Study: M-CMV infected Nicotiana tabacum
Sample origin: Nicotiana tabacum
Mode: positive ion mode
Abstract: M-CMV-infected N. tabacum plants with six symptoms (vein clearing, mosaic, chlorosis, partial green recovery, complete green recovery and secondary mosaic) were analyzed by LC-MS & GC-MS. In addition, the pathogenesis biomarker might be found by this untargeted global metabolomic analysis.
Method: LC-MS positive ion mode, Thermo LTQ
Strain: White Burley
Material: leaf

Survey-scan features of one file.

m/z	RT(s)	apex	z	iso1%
252.2	204	9.6e3	-	-
257.2	204	9.4e3	-	-
124.0	205	3.1e4	-	-
908.6	205	2.1e4	1	65
329.3	205	1.9e4	-	-
449.4	205	1.5e4	1	44
519.2	205	1.5e4	-	-
169.1	205	5.2e4	-	-
327.3	205	2.7e4	-	-
246.2	205	1.8e4	-	-
534.9	205	1.6e4	-	-
557.4	205	1.5e4	-	-
553.1	205	1.4e4	-	-
381.4	205	1.4e4	-	-
536.3	205	1.4e4	-	-
538.3	205	1.2e4	-	-
119.0	205	1.2e4	-	-
231.3	205	9.4e3	-	-
552.3	205	2.3e4	-	-
160.2	205	1.6e4	-	-
573.5	205	1.4e4	-	-
699.6	205	1.1e4	-	-
535.1	205	9.7e3	-	-
700.2	206	3.4e4	1	46
718.2	206	2.9e4	1	39
298.1	206	2.6e4	-	-
722.5	206	2.3e4	1	29
299.1	206	1.0e4	-	-
688.2	206	2.9e4	1	36
873.5	206	2.0e4	1	57
325.3	206	1.2e4	-	-
258.2	207	1.3e4	-	-
173.1	207	3.1e4	-	-
886.4	207	3.1e4	1	47
388.6	207	2.1e4	-	-
903.3	207	1.9e4	-	-
411.3	207	1.8e4	-	-
885.7	207	1.6e4	-	-
229.2	208	1.9e4	-	-
84.0	208	1.7e4	-	-
294.3	208	1.3e4	-	-
219.2	208	2.7e4	-	-
228.3	208	1.8e4	-	-
175.1	208	1.4e4	-	-
857.4	208	1.0e4	-	-
608.5	208	2.5e4	1	37
313.3	208	2.4e4	-	-
508.2	208	2.0e4	-	-
513.3	208	1.0e4	-	-
326.2	209	3.8e4	-	-
383.3	209	1.7e4	-	-
272.3	209	1.6e4	-	-
455.2	209	1.2e4	-	-
379.3	209	1.1e4	-	-
361.3	209	1.9e4	-	-
331.3	209	1.8e4	-	-
378.2	209	1.4e4	-	-
821.2	210	1.8e4	-	-
361.4	210	1.8e4	-	-
363.2	210	1.8e4	1	30
487.4	210	1.7e4	-	-
702.3	210	1.6e4	1	58
362.4	210	1.3e4	-	-
408.5	210	9.8e3	-	-
232.1	210	3.1e4	-	-
538.2	210	3.0e4	1	40
537.3	210	2.4e4	-	-
292.2	210	2.1e4	-	-
342.2	210	1.9e4	-	-
407.3	210	1.7e4	-	-
291.2	210	1.2e4	-	-
158.2	210	1.2e4	-	-
873.5	211	1.7e4	-	-
570.3	211	2.9e4	1	24
128.1	211	1.2e4	-	-
580.4	211	1.0e4	1	60
411.4	211	9.5e3	-	-
665.5	211	9.4e3	-	-
173.1	212	3.7e4	-	-
778.3	212	1.8e4	-	-
570.7	212	1.8e4	1	40
666.3	212	1.4e4	-	-
233.4	212	1.3e4	-	-
717.0	212	1.0e4	-	-
388.3	212	4.9e4	-	-
327.3	212	3.2e4	-	-
105.1	212	2.6e4	-	-
823.3	212	1.4e4	1	39
213.2	212	1.4e4	-	-
350.2	212	1.4e4	-	-
453.5	213	1.5e4	-	-
216.3	213	4.6e4	-	-
335.4	213	2.9e4	-	-
344.4	213	2.9e4	-	-
86.3	213	1.5e4	-	-
652.5	213	1.4e4	-	-
843.4	213	1.1e4	-	-
346.3	214	1.4e4	-	-
485.5	214	1.2e4	-	-
290.2	214	1.2e4	-	-
480.2	214	1.1e4	-	-
320.2	214	3.1e4	-	-
839.5	214	2.5e4	-	-
604.4	214	1.7e4	-	-
295.2	214	1.6e4	-	-
80.2	214	9.7e3	-	-
462.0	214	9.7e3	-	-
178.2	215	2.7e4	-	-
355.3	215	2.5e4	-	-
347.2	215	2.5e4	-	-
294.2	215	1.6e4	-	-
293.3	215	1.3e4	-	-
495.4	215	1.2e4	-	-
166.2	215	5.0e4	-	-
611.3	215	4.5e4	-	-
299.3	215	2.9e4	-	-
405.0	215	2.4e4	-	-
407.3	215	1.9e4	-	-
457.5	215	1.9e4	-	-
838.9	215	1.9e4	-	-
295.5	215	1.6e4	-	-
419.2	215	1.5e4	-	-
342.4	215	1.3e4	-	-
618.4	215	1.3e4	-	-
270.2	215	1.3e4	-	-
321.2	215	1.2e4	-	-
458.7	215	1.1e4	-	-
717.8	215	1.1e4	-	-
672.4	215	1.1e4	-	-
298.1	215	1.1e4	-	-
406.2	215	4.1e4	-	-
413.5	215	3.5e4	-	-
448.1	215	3.4e4	-	-
613.1	215	2.9e4	-	-
226.1	215	1.8e4	-	-
329.3	215	1.6e4	-	-
617.4	215	1.6e4	-	-
312.4	215	1.5e4	-	-
712.5	215	1.4e4	1	43
482.3	215	1.3e4	-	-
441.7	215	1.3e4	-	-
861.4	215	1.3e4	-	-
381.4	215	1.2e4	-	-
459.5	215	1.2e4	-	-
510.4	215	1.2e4	-	-
859.4	215	1.1e4	-	-
399.3	215	1.1e4	-	-
220.2	216	3.8e4	-	-
595.1	216	3.5e4	-	-
337.2	216	3.3e4	-	-
338.3	216	3.2e4	1	22
518.2	216	3.1e4	-	-
358.2	216	2.9e4	-	-
327.3	216	2.6e4	-	-
351.3	216	2.4e4	-	-
361.5	216	2.1e4	-	-
519.2	216	1.9e4	-	-
359.5	216	1.9e4	-	-
685.3	216	1.8e4	-	-
221.1	216	1.7e4	-	-
430.5	216	1.7e4	-	-
549.4	216	1.3e4	1	43
528.4	216	1.3e4	-	-
817.1	216	1.3e4	-	-
483.2	216	1.2e4	-	-
248.5	216	1.2e4	-	-
552.5	216	1.1e4	-	-
653.7	216	1.0e4	-	-
441.3	216	1.0e4	-	-
277.2	216	9.9e3	-	-
501.8	216	9.9e3	-	-
610.6	216	4.6e4	-	-
448.9	216	4.2e4	-	-
360.7	216	3.7e4	-	-
612.3	216	3.4e4	-	-
450.5	216	3.4e4	-	-
165.2	216	2.9e4	-	-
416.3	216	2.7e4	-	-
418.3	216	1.8e4	-	-
603.5	216	1.7e4	-	-
254.1	216	1.5e4	-	-
289.2	216	1.2e4	-	-
353.4	216	1.1e4	-	-
470.4	216	1.0e4	-	-
690.3	216	1.0e4	-	-
901.9	216	1.0e4	-	-
425.4	216	1.0e4	-	-
497.5	216	9.4e3	-	-
594.1	216	5.3e4	-	-
415.3	216	5.3e4	-	-
445.0	216	4.2e4	-	-
450.1	216	3.9e4	1	42
235.0	216	3.5e4	-	-
579.2	216	3.4e4	1	49
414.4	216	3.1e4	-	-
616.2	216	2.9e4	-	-
417.3	216	2.8e4	-	-
336.4	216	2.3e4	-	-
596.1	216	2.3e4	-	-
340.3	216	2.3e4	-	-
323.1	216	2.2e4	-	-
345.3	216	2.1e4	-	-
517.0	216	1.9e4	-	-
598.1	216	1.7e4	-	-
431.4	216	1.6e4	-	-
597.2	216	1.6e4	-	-
370.4	216	1.5e4	-	-
818.5	216	1.5e4	-	-
626.8	216	1.4e4	-	-
856.4	216	1.1e4	-	-
352.2	216	1.1e4	-	-
535.6	216	1.1e4	-	-
557.6	216	1.0e4	-	-
318.3	216	1.0e4	-	-
481.4	216	9.8e3	-	-
456.4	216	9.7e3	-	-
468.6	216	9.4e3	-	-
330.3	217	3.6e4	-	-
405.3	217	3.6e4	-	-
611.7	217	3.4e4	-	-
332.3	217	2.7e4	-	-
331.2	217	2.7e4	-	-
902.9	217	2.4e4	-	-
427.5	217	1.9e4	-	-
444.4	217	1.9e4	-	-
341.4	217	1.7e4	-	-
716.3	217	1.5e4	1	35
333.3	217	1.3e4	-	-
369.3	217	1.2e4	-	-
573.3	217	1.2e4	-	-
354.3	217	1.1e4	-	-
814.8	217	1.1e4	-	-
704.3	217	9.4e3	-	-
886.2	217	4.1e4	-	-
140.1	217	2.4e4	-	-
297.1	217	1.6e4	-	-
888.2	217	1.1e4	-	-
676.9	217	1.0e4	-	-
150.1	218	4.4e4	-	-
357.3	218	3.4e4	-	-
137.1	218	2.0e4	-	-
335.2	218	1.6e4	-	-
604.3	218	1.3e4	-	-
909.7	218	1.0e4	-	-
284.2	218	1.0e4	-	-
86.6	218	2.8e4	-	-
841.3	218	1.4e4	-	-
722.4	218	5.0e4	1	53
686.3	219	3.4e4	-	-
699.6	219	2.7e4	-	-
225.1	219	1.9e4	-	-
343.4	219	1.7e4	-	-
711.5	219	1.5e4	-	-
409.4	219	1.0e4	-	-
420.3	219	4.3e4	1	29
526.3	219	3.6e4	1	33
299.3	220	2.4e4	-	-
327.3	220	2.2e4	-	-
300.2	220	1.8e4	-	-
328.3	220	1.5e4	-	-
227.2	220	1.6e4	-	-
334.2	220	1.4e4	-	-
325.3	220	1.2e4	-	-
155.1	220	1.1e4	-	-
326.3	220	9.8e3	-	-
218.2	221	4.6e4	-	-
388.3	221	2.4e4	-	-
840.4	221	2.2e4	-	-
325.4	221	1.5e4	-	-
389.2	221	1.5e4	-	-
114.1	221	1.4e4	-	-
478.4	221	1.2e4	-	-
468.6	221	9.3e3	-	-
845.5	221	4.4e4	1	51
271.4	221	2.0e4	-	-
148.1	221	1.4e4	-	-
92.1	221	1.3e4	-	-
844.7	221	1.1e4	-	-
379.3	222	2.7e4	-	-
472.2	222	2.2e4	-	-
378.2	222	2.1e4	-	-
230.2	222	1.7e4	-	-
321.3	222	1.5e4	-	-
477.5	222	1.4e4	-	-
130.1	222	1.4e4	-	-
535.5	222	1.0e4	-	-
686.3	222	4.6e4	1	40
413.4	222	3.0e4	1	41
84.0	222	1.7e4	-	-
246.1	222	1.5e4	-	-
380.2	222	1.3e4	-	-
708.5	222	1.1e4	-	-
740.5	222	1.1e4	-	-
468.2	222	1.0e4	1	50
145.1	223	2.6e4	-	-
85.0	223	1.7e4	-	-
162.0	223	1.7e4	-	-
405.5	223	1.5e4	-	-
854.5	223	1.3e4	-	-
787.5	223	9.7e3	-	-
272.0	223	2.2e4	-	-
711.5	223	1.2e4	-	-
340.2	224	1.3e4	-	-
233.2	224	1.2e4	-	-
876.6	224	1.1e4	-	-
903.2	224	1.0e4	-	-
350.5	224	4.1e4	-	-
390.2	224	2.7e4	-	-
871.1	224	2.5e4	1	52
273.2	224	1.9e4	-	-
716.7	224	1.2e4	-	-
470.2	224	1.1e4	-	-
874.6	224	1.1e4	-	-
475.4	224	1.1e4	-	-
765.0	224	2.4e4	-	-
383.4	224	1.7e4	-	-
759.1	224	1.3e4	-	-
771.3	224	1.0e4	-	-
455.5	225	2.7e4	1	24
517.1	225	2.6e4	1	44
360.2	225	2.4e4	-	-
892.3	225	1.9e4	1	35
191.1	225	1.8e4	-	-
461.2	225	1.6e4	-	-
143.1	225	1.5e4	-	-
473.3	225	1.5e4	-	-
365.3	225	1.2e4	-	-
521.5	225	3.4e4	-	-
387.4	225	2.9e4	-	-
176.1	225	2.0e4	-	-
758.5	225	1.4e4	-	-
462.2	225	1.0e4	-	-
595.2	225	1.0e4	1	47
435.2	225	9.4e3	-	-
472.1	226	2.5e4	-	-
517.4	226	1.0e4	-	-
399.4	226	9.9e3	-	-
347.4	226	9.9e3	-	-
285.2	226	2.6e4	-	-
270.2	226	1.6e4	-	-
838.2	226	1.1e4	-	-
843.3	226	9.6e3	1	67
331.3	227	2.5e4	-	-
861.5	227	1.9e4	1	70
186.1	227	4.1e4	-	-
493.4	227	1.8e4	-	-
345.4	227	1.8e4	-	-
855.4	227	1.5e4	1	76
236.2	228	3.0e4	-	-
492.4	228	2.8e4	-	-
362.2	228	1.3e4	-	-
476.4	228	1.2e4	-	-
494.5	228	1.2e4	-	-
330.2	228	1.2e4	-	-
495.4	228	1.1e4	-	-
496.3	228	1.0e4	-	-
226.2	228	1.9e4	-	-
491.4	228	9.3e3	-	-
225.2	229	3.1e4	-	-
823.4	229	2.1e4	-	-
296.1	229	1.8e4	-	-
437.4	229	1.5e4	1	46
432.3	229	1.1e4	-	-
610.3	229	1.0e4	-	-
646.5	229	9.4e3	-	-
168.1	229	2.8e4	-	-
926.4	229	1.4e4	1	58
631.2	229	9.5e3	-	-
125.0	229	9.4e3	-	-
167.0	230	4.7e4	-	-
172.1	230	4.3e4	-	-
299.0	230	4.3e4	-	-
777.3	230	3.2e4	1	52
423.4	230	2.2e4	-	-
300.1	230	1.7e4	-	-
430.3	230	9.9e3	-	-
149.1	230	4.9e4	-	-
371.2	230	4.4e4	-	-
411.4	230	2.5e4	1	42
414.3	230	1.8e4	-	-
185.1	231	3.6e4	-	-
251.2	231	1.6e4	-	-
257.4	231	1.4e4	-	-
378.2	231	3.2e4	-	-
345.4	231	1.7e4	-	-
383.4	231	1.7e4	-	-
413.4	231	1.5e4	-	-
241.2	231	1.5e4	-	-
517.3	231	1.3e4	-	-
367.3	231	1.2e4	-	-
377.2	232	3.1e4	-	-
406.2	232	2.6e4	-	-
361.3	232	2.6e4	-	-
253.5	232	2.4e4	-	-
539.4	232	2.0e4	-	-
360.3	232	1.9e4	-	-
258.2	232	1.5e4	-	-
379.3	232	1.5e4	1	38
382.4	232	1.5e4	-	-
359.3	232	1.3e4	-	-
